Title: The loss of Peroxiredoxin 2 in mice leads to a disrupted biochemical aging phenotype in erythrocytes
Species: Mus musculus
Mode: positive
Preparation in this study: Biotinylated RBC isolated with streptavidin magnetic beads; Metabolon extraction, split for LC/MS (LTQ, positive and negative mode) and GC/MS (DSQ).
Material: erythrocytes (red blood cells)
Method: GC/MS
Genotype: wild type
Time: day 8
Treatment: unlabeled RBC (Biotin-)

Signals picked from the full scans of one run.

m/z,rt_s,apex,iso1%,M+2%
299.2,750,1.3e5,-,-
208.9,750,1.0e5,-,-
193.0,750,1.1e5,-,-
132.5,750,6.6e4,-,-
217.2,751,1.2e5,-,-
205.5,751,1.0e5,-,-
148.4,751,6.2e4,-,-
133.1,751,1.1e5,-,-
204.0,751,6.9e4,-,-
205.1,752,6.1e4,-,-
135.1,752,6.5e4,-,-
132.9,753,6.4e4,-,-
96.1,754,7.7e4,-,-
133.3,754,7.4e4,-,-
217.0,754,7.4e4,-,-
69.1,754,1.4e5,-,-
56.1,754,9.9e4,-,-
387.3,754,8.1e4,42,-
264.6,754,6.9e4,-,-
204.2,755,2.0e5,-,-
299.0,755,1.9e5,-,-
55.2,755,1.2e5,-,-
386.9,755,1.0e5,-,-
57.1,755,1.0e5,-,-
97.1,755,7.5e4,-,-
70.1,755,6.7e4,-,-
300.2,755,6.6e4,-,-
205.5,755,8.1e4,-,-
148.2,755,7.7e4,-,-
192.1,755,7.5e4,-,-
117.1,755,1.1e5,-,-
75.0,756,2.8e5,-,-
77.0,756,1.6e5,-,-
93.0,756,1.5e5,-,-
79.0,756,1.5e5,-,-
78.1,756,1.3e5,-,-
91.0,756,1.1e5,-,-
95.0,756,1.0e5,-,-
67.1,756,8.4e4,-,-
131.1,756,7.5e4,-,-
